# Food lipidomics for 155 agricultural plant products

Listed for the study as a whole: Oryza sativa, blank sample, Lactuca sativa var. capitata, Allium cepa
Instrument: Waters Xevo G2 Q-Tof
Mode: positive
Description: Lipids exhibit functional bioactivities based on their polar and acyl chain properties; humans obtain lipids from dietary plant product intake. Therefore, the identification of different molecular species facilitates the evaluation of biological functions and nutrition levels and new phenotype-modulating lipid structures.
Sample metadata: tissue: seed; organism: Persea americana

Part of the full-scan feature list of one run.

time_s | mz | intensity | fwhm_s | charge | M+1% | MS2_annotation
71 | 123.117 | 1.0e4 | 9 | - | - |
71 | 147.117 | 9.3e3 | 10 | 1 | 13 |
71 | 161.132 | 9.0e3 | 9 | 1 | 11 |
71 | 163.149 | 8.8e3 | 14 | 1 | 11 |
71 | 133.101 | 6.8e3 | 10 | 1 | 15 |
71 | 251.201 | 5.2e3 | 9 | - | - |
71 | 137.132 | 4.7e3 | 11 | - | - |
71 | 185.154 | 4.4e3 | 9 | - | - |
71 | 675.479 | 4.3e3 | 9 | 1 | 37 |
71 | 191.178 | 4.0e3 | 8 | - | - |
71 | 205.195 | 2.7e3 | 11 | - | - |
71 | 377.267 | 2.0e3 | 10 | - | - |
71 | 341.253 | 2.0e3 | 9 | - | - |
71 | 111.117 | 1.9e3 | 10 | - | - |
71 | 139.113 | 1.9e3 | 11 | - | - |
71 | 315.229 | 1.9e3 | 12 | - | - |
74 | 107.086 | 5.4e3 | 12 | - | - |
74 | 273.221 | 2.9e3 | 12 | - | - |
74 | 333.260 | 2.2e3 | 9 | - | - |
76 | 382.258 | 2.2e4 | 8 | 1 | 15 |
76 | 245.190 | 1.8e4 | 8 | - | - |
76 | 384.274 | 1.4e4 | 8 | - | - |
76 | 305.211 | 1.1e4 | 9 | 1 | 20 |
76 | 367.248 | 2.7e3 | 12 | - | - |
78 | 149.024 | 5.1e3 | 10 | - | - |
78 | 389.229 | 2.7e3 | 8 | - | - |
78 | 378.229 | 2.2e3 | 9 | - | - |
79 | 301.252 | 5.8e3 | 12 | 1 | 18 |
79 | 283.235 | 2.2e3 | 6 | - | - |
80 | 379.284 | 8.5e3 | 10 | 1 | 26 |
80 | 419.276 | 2.8e3 | 7 | - | - |
80 | 435.271 | 2.1e3 | 10 | - | - |
81 | 235.170 | 8.1e3 | 7 | - | - |
81 | 195.139 | 5.1e3 | 7 | - | - |
81 | 430.316 | 4.4e3 | 10 | - | - |
82 | 281.210 | 7.6e3 | 8 | 1 | 17 |
82 | 191.180 | 2.9e3 | 6 | - | - |
83 | 317.248 | 1.7e4 | 8 | 1 | 21 |
83 | 375.251 | 2.7e3 | 8 | - | - |
85 | 309.242 | 1.6e5 | 8 | 1 | 22 |
85 | 386.290 | 6.1e4 | 8 | - | - | C21H40NO5+
85 | 267.232 | 4.8e4 | 9 | - | - |
85 | 135.117 | 1.1e4 | 10 | - | - |
85 | 149.133 | 7.4e3 | 10 | - | - |
85 | 121.102 | 4.3e3 | 11 | - | - |
85 | 428.338 | 2.6e3 | 10 | - | - |
88 | 351.253 | 1.1e5 | 9 | 1 | 25 |
88 | 369.264 | 2.2e4 | 9 | 1 | 17 |
88 | 291.232 | 1.9e4 | 11 | - | - |
88 | 391.245 | 1.5e4 | 11 | 1 | 23 |
88 | 384.275 | 6.9e3 | 11 | - | - |
88 | 400.305 | 6.5e3 | 9 | - | - |
88 | 414.318 | 2.7e3 | 23 | - | - |
88 | 407.224 | 2.0e3 | 11 | - | - |
88 | 318.181 | 1.9e3 | 9 | - | - |
94 | 347.219 | 2.9e4 | 10 | - | - |
94 | 397.294 | 3.1e3 | 12 | 1 | 20 |
94 | 356.279 | 2.8e3 | 6 | - | - |
96 | 247.206 | 4.9e5 | 8 | 1 | 19 |
96 | 265.216 | 1.6e5 | 8 | 1 | 20 |
96 | 426.285 | 3.7e4 | 8 | - | - |
96 | 325.237 | 2.0e4 | 8 | - | - |
96 | 417.261 | 3.1e3 | 8 | 1 | 39 |
98 | 309.242 | 4.1e5 | 9 | 1 | 21 | C19H33O3+
98 | 231.211 | 1.1e5 | 9 | 1 | 19 |
98 | 323.221 | 9.7e4 | 12 | - | - | C19H31O4+
98 | 340.248 | 6.0e4 | 10 | 1 | 21 |
98 | 349.235 | 4.8e4 | 9 | - | - |
98 | 135.118 | 2.8e4 | 9 | 1 | 12 |
98 | 291.232 | 2.2e4 | 9 | 1 | 31 |
98 | 149.133 | 2.2e4 | 9 | - | - |
98 | 327.253 | 1.6e4 | 16 | - | - |
98 | 121.102 | 1.1e4 | 9 | - | - |
98 | 191.180 | 9.7e3 | 9 | 1 | 17 |
98 | 175.149 | 8.6e3 | 9 | 1 | 10 |
98 | 281.212 | 8.5e3 | 10 | - | - |
98 | 161.133 | 7.5e3 | 9 | - | - |
98 | 189.165 | 7.3e3 | 9 | - | - |
98 | 675.479 | 6.4e3 | 7 | 1 | 43 |
98 | 263.200 | 6.2e3 | 10 | - | - |
98 | 229.195 | 6.2e3 | 10 | 1 | 21 |
98 | 209.191 | 5.6e3 | 13 | - | - |
98 | 109.102 | 5.6e3 | 10 | - | - |
98 | 217.194 | 5.5e3 | 10 | - | - |
98 | 133.102 | 5.3e3 | 9 | - | - |
98 | 147.117 | 4.2e3 | 9 | 1 | 14 |
98 | 342.262 | 4.2e3 | 10 | - | - |
98 | 305.212 | 4.1e3 | 8 | - | - |
98 | 123.118 | 3.6e3 | 9 | - | - |
98 | 285.244 | 3.3e3 | 10 | - | - |
98 | 163.149 | 3.1e3 | 12 | - | - |
98 | 203.181 | 3.0e3 | 10 | - | - |
98 | 177.164 | 2.8e3 | 9 | - | - |
98 | 107.085 | 2.8e3 | 9 | - | - |
98 | 308.229 | 2.7e3 | 12 | - | - |
98 | 119.086 | 2.6e3 | 12 | - | - |
98 | 165.165 | 2.6e3 | 9 | - | - |
98 | 205.196 | 2.4e3 | 13 | - | - |
98 | 245.190 | 2.3e3 | 14 | - | - |
98 | 289.217 | 2.0e3 | 10 | - | - |
100 | 333.244 | 7.7e3 | 11 | - | - |
100 | 433.256 | 3.0e3 | 6 | 1 | 43 |
104 | 319.263 | 1.0e4 | 17 | - | - |
104 | 393.261 | 9.5e3 | 7 | 1 | 13 |
104 | 361.276 | 3.8e3 | 11 | - | - |
104 | 379.283 | 2.5e3 | 11 | - | - |
105 | 353.266 | 5.9e3 | 18 | 1 | 36 |
105 | 399.308 | 4.4e3 | 7 | - | - |
107 | 249.221 | 8.4e5 | 6 | 1 | 18 |
107 | 267.232 | 2.2e5 | 6 | 1 | 20 | C17H31O2+
107 | 428.301 | 5.2e4 | 7 | - | - |
107 | 349.235 | 3.2e4 | 7 | - | - |
107 | 344.280 | 1.8e4 | 8 | - | - |
107 | 365.206 | 3.4e3 | 18 | - | - |
107 | 328.257 | 2.5e3 | 6 | - | - |
109 | 504.323 | 1.6e4 | 6 | - | - |
109 | 487.298 | 9.1e3 | 6 | - | - |
109 | 137.096 | 4.3e3 | 8 | - | - |
109 | 677.497 | 2.4e3 | 10 | - | - |
109 | 133.101 | 2.1e3 | 14 | - | - |
111 | 311.258 | 1.1e6 | 7 | 1 | 19 | C19H35O3+
111 | 233.226 | 2.0e5 | 9 | 1 | 20 |
111 | 251.236 | 1.8e5 | 8 | 1 | 20 |
111 | 273.221 | 1.7e5 | 12 | 1 | 22 | C19H29O+
111 | 293.247 | 1.1e5 | 9 | 1 | 20 |
111 | 351.252 | 9.6e4 | 9 | 1 | 23 |
111 | 291.231 | 5.7e4 | 9 | 1 | 28 |
111 | 269.247 | 3.9e4 | 10 | 1 | 18 |
111 | 329.268 | 3.9e4 | 12 | - | - |
111 | 135.117 | 3.7e4 | 9 | 1 | 9 |
111 | 137.132 | 2.9e4 | 9 | - | - |
111 | 121.101 | 2.3e4 | 9 | 1 | 9 |
111 | 149.132 | 2.2e4 | 9 | 1 | 9 |
111 | 333.242 | 2.2e4 | 10 | 1 | 22 |
111 | 123.117 | 2.2e4 | 9 | - | - |
111 | 151.148 | 2.1e4 | 10 | 1 | 11 |
111 | 373.235 | 1.8e4 | 9 | - | - |
111 | 231.211 | 1.8e4 | 12 | - | - |
111 | 109.101 | 1.4e4 | 9 | - | - |
111 | 191.180 | 1.4e4 | 10 | 1 | 14 |
111 | 163.148 | 1.1e4 | 9 | 1 | 13 |
111 | 679.512 | 1.1e4 | 9 | 1 | 48 |
111 | 177.164 | 8.7e3 | 9 | - | - |
111 | 255.211 | 7.5e3 | 9 | - | - |
111 | 111.117 | 6.9e3 | 12 | - | - |
111 | 295.259 | 5.9e3 | 7 | - | - |
111 | 207.210 | 5.7e3 | 7 | - | - |
111 | 193.195 | 4.3e3 | 12 | - | - |
111 | 205.194 | 3.5e3 | 14 | - | - |
111 | 315.232 | 3.4e3 | 18 | - | - |
111 | 179.179 | 3.4e3 | 12 | - | - |
111 | 197.189 | 3.1e3 | 12 | - | - |
111 | 165.165 | 2.8e3 | 10 | - | - |
111 | 107.085 | 2.6e3 | 9 | - | - |
111 | 321.280 | 2.0e3 | 9 | - | - |
114 | 309.242 | 1.4e5 | 9 | 1 | 22 |
114 | 247.206 | 6.0e4 | 11 | 1 | 18 |
114 | 307.227 | 2.5e4 | 9 | - | - |
114 | 366.264 | 5.0e3 | 7 | - | - |
114 | 229.195 | 4.7e3 | 7 | - | - |
116 | 391.246 | 5.2e3 | 11 | - | - |
118 | 299.238 | 1.1e4 | 8 | - | - |
118 | 325.237 | 1.1e4 | 6 | - | - |
118 | 322.273 | 1.9e3 | 12 | - | - |
124 | 311.257 | 4.3e5 | 7 | 1 | 20 |
124 | 388.305 | 1.1e5 | 7 | - | - |
124 | 245.226 | 3.7e4 | 8 | - | - |
124 | 219.210 | 3.5e4 | 8 | - | - |
124 | 257.226 | 2.0e4 | 8 | 1 | 19 |
124 | 320.266 | 1.9e4 | 10 | - | - |
124 | 121.102 | 1.1e4 | 8 | - | - |
124 | 197.154 | 1.0e4 | 8 | 1 | 9 |
124 | 370.294 | 8.5e3 | 10 | - | - |
124 | 113.060 | 6.5e3 | 8 | - | - |
124 | 123.117 | 5.8e3 | 17 | - | - |
124 | 360.261 | 5.4e3 | 10 | - | - |
124 | 390.313 | 4.1e3 | 7 | - | - |
124 | 181.122 | 3.9e3 | 12 | - | - |
124 | 402.322 | 2.9e3 | 7 | - | - |
124 | 237.222 | 2.4e3 | 10 | - | - |
124 | 207.138 | 2.3e3 | 8 | - | - |
124 | 171.116 | 2.1e3 | 7 | - | - |
124 | 211.207 | 2.0e3 | 14 | - | - |
126 | 353.267 | 1.8e5 | 9 | 1 | 24 |
126 | 277.251 | 1.7e5 | 9 | 1 | 22 |
126 | 337.273 | 5.3e4 | 13 | 1 | 24 |
126 | 377.264 | 2.1e4 | 7 | - | - |
126 | 355.279 | 1.3e4 | 12 | - | - |
126 | 386.289 | 9.4e3 | 8 | - | - |
126 | 393.260 | 9.3e3 | 11 | - | - |
126 | 137.133 | 7.9e3 | 9 | - | - |
126 | 177.164 | 3.5e3 | 17 | - | - |
128 | 275.236 | 7.5e5 | 9 | 1 | 21 |
128 | 293.247 | 2.2e5 | 9 | 1 | 21 |
128 | 251.236 | 6.7e4 | 9 | 1 | 19 |
128 | 375.250 | 4.0e4 | 9 | 1 | 23 |
128 | 335.258 | 3.7e4 | 13 | - | - |
128 | 259.242 | 3.6e4 | 16 | 1 | 20 |
128 | 269.248 | 1.4e4 | 9 | - | - |
128 | 384.311 | 3.3e3 | 9 | - | - |
